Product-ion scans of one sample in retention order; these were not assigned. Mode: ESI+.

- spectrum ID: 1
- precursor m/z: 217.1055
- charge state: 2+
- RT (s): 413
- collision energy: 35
   mass/charge      intensity
        84.133             43
       129.996            453
       131.058             29
       144.124             28
       152.736            264
       175.217            103
       185.717            380
       208.731            999
       209.734             27
       286.165             49
       304.181            408
       305.253             61
       370.125             54
$$$$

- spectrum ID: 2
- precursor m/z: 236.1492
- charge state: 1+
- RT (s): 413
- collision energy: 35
   mass/charge      intensity
        75.106            360
        85.078            285
       119.103             25
       129.051             51
       131.011            999
       144.162            860
       159.082            240
       162.123            260
       172.092             70
       179.204             63
       188.179             32
       190.014            147
       203.105             20
       218.131            426
       221.160             39
       227.151             35
$$$$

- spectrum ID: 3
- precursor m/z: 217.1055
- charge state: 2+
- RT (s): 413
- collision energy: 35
   mass/charge      intensity
        84.126             37
       130.067            486
       131.135             20
       144.125             28
       152.692            289
       175.193            108
       185.714            391
       208.700            999
       286.125             53
       304.174            486
       305.268             52
       370.126             54
$$$$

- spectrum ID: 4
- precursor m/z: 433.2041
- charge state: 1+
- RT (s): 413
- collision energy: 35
   mass/charge      intensity
       175.157             97
       286.191             54
       304.217            999
       415.207            499
$$$$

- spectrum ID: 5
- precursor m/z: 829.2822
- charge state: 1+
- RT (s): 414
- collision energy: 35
   mass/charge      intensity
       485.281            294
       487.205            999
       809.162            735
       810.780            271
$$$$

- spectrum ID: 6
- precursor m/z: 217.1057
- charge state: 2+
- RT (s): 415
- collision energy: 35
   mass/charge      intensity
        84.173             39
       130.061            478
       131.193             23
       144.027             38
       152.744            289
       175.249            102
       185.722            395
       208.724            999
       209.688             25
       286.212             54
       304.190            440
       305.232             50
       370.092             46
$$$$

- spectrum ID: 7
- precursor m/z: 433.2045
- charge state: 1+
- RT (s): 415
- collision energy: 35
   mass/charge      intensity
       175.155            103
       286.176             62
       304.175            999
       415.184            483
$$$$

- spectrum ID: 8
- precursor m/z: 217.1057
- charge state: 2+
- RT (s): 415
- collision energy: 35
   mass/charge      intensity
        84.220             36
       130.114            465
       131.121             25
       144.212             29
       152.734            308
       175.184            101
       185.718            380
       208.708            999
       286.160             43
       304.150            463
       305.288             50
       370.155             49
$$$$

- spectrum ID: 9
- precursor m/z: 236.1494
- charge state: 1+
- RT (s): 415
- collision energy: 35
   mass/charge      intensity
        75.083            392
        85.046            331
        93.128             91
       103.123            146
       105.118            156
       129.087             69
       131.114            999
       144.134            889
       145.974             52
       159.112            287
       172.077            375
       173.937             74
       179.107            117
       189.896            653
       192.210             59
       200.018             58
       218.007            631
       226.999            154
$$$$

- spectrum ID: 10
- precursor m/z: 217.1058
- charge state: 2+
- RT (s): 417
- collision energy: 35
   mass/charge      intensity
        84.131             37
       130.032            506
       131.172             24
       144.193             37
       152.749            286
       175.123             92
       185.697            379
       208.723            999
       286.198             57
       304.220            413
       305.225             62
       370.166             52
$$$$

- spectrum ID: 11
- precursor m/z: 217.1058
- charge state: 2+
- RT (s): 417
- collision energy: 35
   mass/charge      intensity
        84.140             37
       130.045            523
       144.065             24
       152.721            311
       175.163            117
       185.607            366
       186.240             37
       208.615            999
       209.255            150
       286.183             49
       304.179            514
       305.278             48
       370.214             61
$$$$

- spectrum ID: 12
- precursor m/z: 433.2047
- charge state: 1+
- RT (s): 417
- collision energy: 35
   mass/charge      intensity
       175.175             98
       286.204             60
       304.188            999
       415.208            498
$$$$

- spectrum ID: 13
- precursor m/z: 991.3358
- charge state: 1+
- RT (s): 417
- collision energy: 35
   mass/charge      intensity
       438.262            999
$$$$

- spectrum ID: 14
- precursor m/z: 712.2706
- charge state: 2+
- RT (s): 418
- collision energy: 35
   mass/charge      intensity
       304.197            135
       324.788            108
       415.325            114
       433.220            999
       435.344             21
       486.322             71
       486.969            106
       540.920             27
       648.702            260
       666.756            115
       810.145             54
       810.859            124
       828.729             53
       972.761             36
       990.694             41
$$$$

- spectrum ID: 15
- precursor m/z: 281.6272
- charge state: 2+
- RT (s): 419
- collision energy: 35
   mass/charge      intensity
       130.104             66
       152.635             32
       185.724             56
       208.692             97
       217.254            999
       218.222             33
       250.138             51
       273.246            171
       304.188             74
$$$$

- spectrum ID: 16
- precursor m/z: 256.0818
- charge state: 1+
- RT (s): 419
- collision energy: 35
   mass/charge      intensity
       124.144            999
$$$$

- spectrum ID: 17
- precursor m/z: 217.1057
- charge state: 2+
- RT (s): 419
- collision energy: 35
   mass/charge      intensity
        84.134             38
       130.117            481
       144.163             36
       152.631            283
       175.117            112
       185.720            353
       199.159             21
       200.179            126
       208.624            999
       286.227             58
       304.157            506
       370.172             57
$$$$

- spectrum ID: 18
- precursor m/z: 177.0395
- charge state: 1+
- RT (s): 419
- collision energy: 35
   mass/charge      intensity
        95.072             54
       129.092             58
       141.002            999
       159.018             22
$$$$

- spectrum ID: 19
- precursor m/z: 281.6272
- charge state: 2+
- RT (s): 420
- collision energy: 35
   mass/charge      intensity
       130.098             44
       152.676             23
       185.692             39
       208.654             71
       217.240            999
       250.249             61
       273.203            166
       304.219             63
$$$$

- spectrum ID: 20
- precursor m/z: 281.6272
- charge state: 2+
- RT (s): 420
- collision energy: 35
   mass/charge      intensity
       130.046             57
       152.706             28
       185.717             42
       208.764             87
       217.210            999
       218.216             25
       250.258             70
       273.113            140
       273.786             34
       304.213             79
$$$$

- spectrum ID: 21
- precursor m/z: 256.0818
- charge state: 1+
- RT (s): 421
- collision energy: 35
   mass/charge      intensity
       124.073            999
$$$$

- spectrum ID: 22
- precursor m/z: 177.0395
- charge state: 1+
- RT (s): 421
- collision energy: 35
   mass/charge      intensity
        95.088             53
       129.073             53
       141.082            999
       158.920             31
$$$$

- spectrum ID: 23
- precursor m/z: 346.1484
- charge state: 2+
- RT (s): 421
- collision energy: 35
   mass/charge      intensity
       214.068             42
       217.141            246
       250.177             37
       273.105             36
       281.653            999
       314.656             24
       337.575             70
$$$$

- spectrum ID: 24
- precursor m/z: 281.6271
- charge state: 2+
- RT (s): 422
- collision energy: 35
   mass/charge      intensity
       130.013             62
       152.770             28
       185.738             47
       208.747             88
       217.225            999
       218.236             25
       250.171             54
       273.101            138
       273.829             37
       304.214             69
       433.226             20
$$$$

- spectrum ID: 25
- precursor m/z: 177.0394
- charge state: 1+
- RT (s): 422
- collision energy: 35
   mass/charge      intensity
        95.096             70
       129.062             72
       141.024            999
       158.871             40
$$$$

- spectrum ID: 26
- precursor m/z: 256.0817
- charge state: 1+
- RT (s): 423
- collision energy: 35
   mass/charge      intensity
       124.091            999
$$$$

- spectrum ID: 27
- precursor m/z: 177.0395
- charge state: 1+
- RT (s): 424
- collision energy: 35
   mass/charge      intensity
        95.120             71
       129.116             78
       141.031            999
       158.984             45
$$$$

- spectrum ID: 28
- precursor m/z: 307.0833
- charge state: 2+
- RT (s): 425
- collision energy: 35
   mass/charge      intensity
       130.099            787
       231.110             23
       242.714            236
       269.586            294
       272.280             26
       275.559            420
       288.363             34
       289.060            109
       298.592            735
       355.047            999
       381.028             69
       409.086            142
       466.182             31
       484.118            607
       538.167            121
$$$$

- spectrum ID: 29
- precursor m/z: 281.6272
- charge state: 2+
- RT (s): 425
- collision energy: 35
   mass/charge      intensity
       130.043             63
       152.633             21
       185.688             34
       208.610             73
       217.122            999
       250.169             55
       273.096            171
       304.185             74
       433.167             23
$$$$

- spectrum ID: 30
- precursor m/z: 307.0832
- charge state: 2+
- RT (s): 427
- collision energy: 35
   mass/charge      intensity
       130.086            773
       179.057             23
       231.168             46
       242.731            251
       261.151             24
       269.564            301
       272.131             23
       275.545            360
       288.933            181
       290.092             24
       298.539            789
       355.075            999
       356.146             24
       381.004             59
       409.136            148
       466.194             26
       484.128            640
       538.109            153
$$$$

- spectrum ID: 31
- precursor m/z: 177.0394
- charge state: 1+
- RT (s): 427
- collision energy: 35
   mass/charge      intensity
        95.055             75
       129.145             87
       132.925             29
       134.094             38
       140.999            999
       149.019             31
       158.885             80
$$$$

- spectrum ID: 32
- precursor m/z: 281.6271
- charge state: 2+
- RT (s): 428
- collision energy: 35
   mass/charge      intensity
       130.077             59
       152.666             22
       185.676             36
       208.651             79
       217.172            999
       250.158             56
       273.105            164
       304.184             72
$$$$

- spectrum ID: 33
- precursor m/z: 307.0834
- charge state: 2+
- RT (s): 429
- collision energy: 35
   mass/charge      intensity
       130.052            780
       179.083             20
       231.093             29
       242.742            270
       245.033             21
       260.352             21
       269.618            302
       272.212             31
       275.595            482
       288.968            272
       298.583            727
       355.073            999
       356.113             24
       381.026             58
       409.146            140
       466.161             25
       484.076            660
       538.057            136
$$$$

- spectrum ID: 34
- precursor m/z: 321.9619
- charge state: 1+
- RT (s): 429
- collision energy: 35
   mass/charge      intensity
       278.001            999
$$$$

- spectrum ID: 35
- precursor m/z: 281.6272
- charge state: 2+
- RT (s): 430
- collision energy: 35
   mass/charge      intensity
       130.015             63
       134.146             33
       152.629             25
       175.245             20
       185.619             42
       208.649             93
       217.105            999
       250.184             58
       265.163             39
       273.113            160
       304.201             79
       370.195             20
       433.181             22
$$$$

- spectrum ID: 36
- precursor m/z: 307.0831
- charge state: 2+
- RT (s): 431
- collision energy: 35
   mass/charge      intensity
       130.094            732
       177.054             21
       231.158             33
       242.738            267
       245.058             33
       260.664             32
       269.660            328
       270.906             29
       272.172             32
       275.622            348
       288.899            427
       298.574            800
       355.126            999
       381.046             58
       409.077            120
       466.182             28
       484.152            561
       538.122            151
$$$$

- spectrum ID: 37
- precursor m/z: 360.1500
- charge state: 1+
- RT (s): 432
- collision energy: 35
   mass/charge      intensity
       127.081             40
       162.928             48
       180.079             50
       198.137             48
       231.074            108
       236.231             55
       244.118            249
       259.021             43
       272.242             73
       276.820             47
       289.073            112
       300.100            203
       306.939            127
       315.771             43
       324.108            269
       324.836            957
       342.697            999
       350.875            149
$$$$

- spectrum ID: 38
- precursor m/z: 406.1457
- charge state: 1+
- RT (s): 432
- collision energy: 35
   mass/charge      intensity
       130.063             38
       148.046            191
       259.073             20
       277.133            999
       388.109             30
$$$$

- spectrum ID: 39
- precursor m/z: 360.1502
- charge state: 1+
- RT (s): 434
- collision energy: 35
   mass/charge      intensity
       162.977             61
       180.096             63
       198.042             54
       231.100             76
       236.234             43
       244.121             99
       272.165             36
       288.977            100
       295.302             86
       300.099            105
       301.176             32
       315.853             47
       324.128            199
       324.841            999
       341.096             31
       342.058            166
       342.889            746
       350.969             93
$$$$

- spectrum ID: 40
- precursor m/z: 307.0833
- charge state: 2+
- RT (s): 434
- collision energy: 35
   mass/charge      intensity
       130.102            792
       231.103             50
       242.713            273
       245.150             54
       261.137             55
       269.677            302
       270.980             52
       272.167             41
       275.605            442
       288.948            836
       298.548            656
       355.048            999
       356.138             57
       380.917             54
       409.218            106
       484.082            560
       485.164             39
       538.165            147
$$$$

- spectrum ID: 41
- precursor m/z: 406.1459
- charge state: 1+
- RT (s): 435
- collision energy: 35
   mass/charge      intensity
       148.051            196
       277.118            999
       388.141             23
$$$$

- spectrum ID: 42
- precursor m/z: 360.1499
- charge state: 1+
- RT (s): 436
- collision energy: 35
   mass/charge      intensity
       145.101             34
       162.797             29
       180.046             31
       198.102             45
       231.157             33
       276.854             39
       288.288             40
       289.069            124
       295.161             32
       300.160             35
       306.854            113
       315.867             31
       324.117            205
       324.805            999
       341.156             29
       342.130            263
       342.839            771
       350.975             89
$$$$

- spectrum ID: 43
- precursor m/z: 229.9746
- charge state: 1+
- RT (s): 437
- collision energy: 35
   mass/charge      intensity
       114.024            181
       140.056             53
       142.119             24
       157.869            188
       168.034            448
       183.996            999
       185.961            153
       188.939             45
       201.958             33
       211.270             28
       211.950            131
$$$$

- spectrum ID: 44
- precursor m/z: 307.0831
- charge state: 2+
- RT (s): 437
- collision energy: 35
   mass/charge      intensity
       130.150            460
       231.131             41
       242.691            204
       244.909             66
       260.843             60
       269.572            207
       270.834             61
       275.471            225
       288.976            999
       298.509            447
       299.273             45
       355.087            598
       356.256             44
       380.826             41
       409.004             89
       483.619             72
       484.262            378
       538.197             81
$$$$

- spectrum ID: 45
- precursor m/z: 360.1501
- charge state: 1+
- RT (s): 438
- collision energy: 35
   mass/charge      intensity
       127.103             31
       145.080             29
       163.061             37
       180.075             67
       198.112             87
       258.926             28
       276.785             50
       288.855            140
       306.050             21
       306.929            131
       322.999             37
       324.124            299
       324.846            999
       341.844            194
       342.722            903
$$$$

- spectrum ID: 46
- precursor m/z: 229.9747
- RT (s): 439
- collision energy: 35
   mass/charge      intensity
       113.997            175
       140.006             54
       157.906            187
       168.017            437
       183.987            999
       186.073            115
       188.988             39
       201.898             36
       211.831            138
$$$$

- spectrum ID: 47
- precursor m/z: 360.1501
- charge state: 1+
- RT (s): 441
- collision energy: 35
   mass/charge      intensity
       127.080             24
       144.968             38
       163.102             32
       180.028             59
       198.105             77
       258.829             31
       276.130             23
       276.798             32
       288.938            132
       306.831            104
       323.360             37
       324.199            220
       324.828            967
       341.148             35
       342.727            999
$$$$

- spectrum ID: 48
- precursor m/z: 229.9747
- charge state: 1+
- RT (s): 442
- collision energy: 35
   mass/charge      intensity
       113.999            193
       140.071             57
       142.099             63
       157.848            194
       167.988            483
       183.980            999
       186.153            129
       189.069             41
       201.853             39
       211.821            160
$$$$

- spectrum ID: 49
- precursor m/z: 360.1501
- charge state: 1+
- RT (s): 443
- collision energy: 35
   mass/charge      intensity
       127.088             27
       163.036             25
       180.026             52
       198.111             59
       288.339             31
       289.018             92
       306.798            102
       323.691             49
       324.734            999
       341.774            110
       342.706            795
$$$$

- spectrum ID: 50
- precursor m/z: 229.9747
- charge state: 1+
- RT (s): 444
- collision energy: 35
   mass/charge      intensity
       113.984            195
       140.027             51
       142.098             85
       157.901            199
       168.014            439
       183.959            999
       186.192            100
       188.969             31
       201.908             31
       211.185             24
       211.880            144
$$$$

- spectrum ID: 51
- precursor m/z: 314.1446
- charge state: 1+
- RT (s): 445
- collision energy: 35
   mass/charge      intensity
       117.101             70
       135.050            999
       269.819             41
       272.912             26
       277.995             72
       278.797            155
       286.179             62
       295.977            387
       296.896            803
$$$$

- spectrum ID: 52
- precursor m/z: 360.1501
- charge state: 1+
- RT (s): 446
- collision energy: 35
   mass/charge      intensity
       145.041             24
       163.111             31
       180.095             51
       198.122             50
       258.786             28
       276.941             33
       288.198             23
       288.910             96
       306.119             32
       306.927             93
       323.702             53
       324.751            999
       341.419             61
       342.682            858
$$$$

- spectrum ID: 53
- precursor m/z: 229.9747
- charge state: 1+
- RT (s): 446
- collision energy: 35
   mass/charge      intensity
       114.005            181
       139.971             48
       142.186             76
       157.846            222
       168.020            472
       183.938            999
       185.972            127
       188.997             46
       202.047             23
       212.039            124
$$$$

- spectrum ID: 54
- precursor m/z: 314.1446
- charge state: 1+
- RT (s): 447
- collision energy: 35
   mass/charge      intensity
       117.023             85
       135.025            999
       196.184             29
       272.771             44
       279.176             72
       286.074             86
       293.864             27
       295.806            306
       296.759            912
$$$$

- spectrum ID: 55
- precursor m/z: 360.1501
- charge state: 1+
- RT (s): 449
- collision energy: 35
   mass/charge      intensity
       145.128             22
       162.989             32
       180.049             49
       198.080             66
       258.866             31
       276.704             52
       288.301             33
       288.927            105
       306.847             87
       324.107            264
       324.818            889
       341.047             26
       342.662            999
$$$$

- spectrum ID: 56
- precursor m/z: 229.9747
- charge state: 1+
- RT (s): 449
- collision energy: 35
   mass/charge      intensity
       114.044            186
       140.118             60
       142.169             62
       157.955            196
       167.993            469
       183.944            999
       186.162            106
       188.960             38
       211.808            161
$$$$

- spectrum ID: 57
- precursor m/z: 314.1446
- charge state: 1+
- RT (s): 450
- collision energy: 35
   mass/charge      intensity
       114.060             54
       117.137             82
       135.086            999
       270.214             37
       273.175             53
       278.119             26
       278.872            158
       285.940             63
       295.894            405
       296.838            859
$$$$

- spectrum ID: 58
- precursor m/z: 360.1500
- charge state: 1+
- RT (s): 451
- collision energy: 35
   mass/charge      intensity
       145.102             24
       163.051             30
       180.027             58
       198.184             53
       258.893             30
       288.808            131
       306.081             23
       306.810            111
       323.249             37
       324.193            245
       324.841            999
       340.794             35
       342.102            255
       342.822            822
$$$$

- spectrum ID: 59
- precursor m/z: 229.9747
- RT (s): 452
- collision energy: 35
   mass/charge      intensity
       114.116            188
       140.107             68
       157.981            180
       167.993            482
       184.005            999
       185.958            125
       189.062             39
       202.140             27
       211.255             37
       211.958            122
$$$$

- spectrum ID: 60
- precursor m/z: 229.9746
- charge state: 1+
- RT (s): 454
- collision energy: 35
   mass/charge      intensity
       114.034            201
       140.024             52
       142.119             29
       157.871            177
       167.991            440
       183.947            999
       186.055            115
       189.046             35
       201.760             31
       211.848            155
$$$$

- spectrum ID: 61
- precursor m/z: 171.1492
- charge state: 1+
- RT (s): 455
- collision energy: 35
   mass/charge      intensity
        73.020            251
        83.094            107
        99.104             91
       101.125            378
       107.042             69
       113.050             58
       124.979            999
       127.035            254
       129.063            228
       130.098            385
       136.023             52
       138.964            248
       140.987            768
       143.188            409
       148.133             41
       156.184            164
       159.132            197
       161.989             25
$$$$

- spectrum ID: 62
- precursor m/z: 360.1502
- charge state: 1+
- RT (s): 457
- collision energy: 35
   mass/charge      intensity
       180.027             62
       198.185             37
       258.910             22
       288.721            132
       306.160             41
       306.921             81
       316.035             26
       323.901            183
       324.774            999
       340.905             49
       341.976            165
       342.790            905
$$$$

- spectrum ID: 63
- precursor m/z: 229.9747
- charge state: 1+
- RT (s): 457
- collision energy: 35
   mass/charge      intensity
       114.034            196
       140.063             59
       142.165             23
       157.864            205
       168.016            506
       183.962            999
       185.967            135
       189.110             31
       202.020             30
       211.796            159
$$$$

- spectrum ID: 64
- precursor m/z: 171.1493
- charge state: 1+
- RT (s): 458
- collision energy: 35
   mass/charge      intensity
       109.127             33
       111.095             60
       113.083             48
       115.107             20
       123.074             22
       125.016            373
       127.113             43
       129.168             39
       130.029            177
       135.178            135
       139.044             25
       141.055            177
       143.071             70
       153.134            999
       154.081             20
$$$$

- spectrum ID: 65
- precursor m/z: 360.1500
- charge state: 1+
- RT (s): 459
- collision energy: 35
   mass/charge      intensity
       127.166             26
       144.923             29
       162.987             37
       180.092             64
       198.069             52
       271.030             21
       289.133             82
       315.989             22
       324.071            290
       324.927            999
       340.955             46
       341.984            208
       342.763            987
$$$$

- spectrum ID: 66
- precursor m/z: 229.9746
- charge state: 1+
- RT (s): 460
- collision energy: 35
   mass/charge      intensity
       114.035            182
       140.135             55
       142.115             22
       157.887            217
       167.999            507
       183.974            999
       185.973            127
       189.042             40
       201.819             34
       211.974            113
$$$$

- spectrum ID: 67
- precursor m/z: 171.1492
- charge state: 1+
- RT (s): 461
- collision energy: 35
   mass/charge      intensity
        73.018            115
        83.111             23
        91.059             20
       101.139             47
       111.101             61
       113.903             41
       125.017            258
       139.174             64
       140.972            300
       143.058             68
       153.139            999
       154.038             47
       154.955             29
       167.139             23
$$$$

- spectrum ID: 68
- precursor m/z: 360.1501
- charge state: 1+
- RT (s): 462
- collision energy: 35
   mass/charge      intensity
       127.126             31
       162.954             37
       180.047             55
       198.138             59
       258.850             35
       271.052             24
       276.187             28
       276.881             44
       288.313             53
       288.973             90
       306.166             26
       306.837            107
       323.989            232
       324.786            999
       340.845             20
       341.683            129
       342.814            942
$$$$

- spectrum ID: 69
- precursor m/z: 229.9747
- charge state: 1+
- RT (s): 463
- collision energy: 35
   mass/charge      intensity
       114.025            197
       140.055             52
       157.837            205
       167.994            444
       184.031            999
       186.145             84
       189.091             37
       201.998             26
       211.827            158
$$$$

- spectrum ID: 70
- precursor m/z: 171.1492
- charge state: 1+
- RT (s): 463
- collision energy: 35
   mass/charge      intensity
        72.102            640
        73.101            134
        97.109             43
       101.022             41
       107.102             20
       111.140             22
       124.931            197
       129.139             43
       130.097             55
       139.084             68
       140.989            164
       143.014            105
       147.973             21
       153.143            999
       154.195             23
$$$$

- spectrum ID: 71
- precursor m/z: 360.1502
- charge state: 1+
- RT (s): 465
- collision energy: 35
   mass/charge      intensity
       127.093             21
       163.002             29
       180.107             45
       198.161             55
       258.999             21
       270.908             22
       276.205             22
       276.829             41
       288.288             22
       289.033             71
       306.230             44
       307.023             60
       323.688             85
       324.679            999
       341.253             59
       342.320            301
       342.973            577
$$$$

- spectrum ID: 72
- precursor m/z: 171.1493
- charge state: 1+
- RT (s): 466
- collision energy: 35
   mass/charge      intensity
        95.127             56
        97.131             22
       101.092             45
       111.046             33
       115.146             23
       125.149            280
       126.899             52
       130.040             34
       135.127             50
       139.030             62
       141.086            215
       143.148             79
       148.019             29
       153.137            999
       154.152             37
$$$$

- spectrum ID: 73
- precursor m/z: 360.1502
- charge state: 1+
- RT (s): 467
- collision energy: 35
   mass/charge      intensity
       145.004             27
       163.029             27
       180.178             23
       198.053             46
       271.095             26
       288.926            146
       306.898            105
       315.062             24
       316.042             29
       322.989             37
       324.107            239
       324.793            999
       341.071             77
       342.233            334
       342.841            777
$$$$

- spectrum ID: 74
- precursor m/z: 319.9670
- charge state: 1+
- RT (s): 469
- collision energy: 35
   mass/charge      intensity
       260.003             25
       277.922            999
$$$$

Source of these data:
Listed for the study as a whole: Physcomitrium patens, blank sample
MS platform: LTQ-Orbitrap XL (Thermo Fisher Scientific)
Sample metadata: treatment: control; strain: Gransden; organism: Physcomitrium patens
Data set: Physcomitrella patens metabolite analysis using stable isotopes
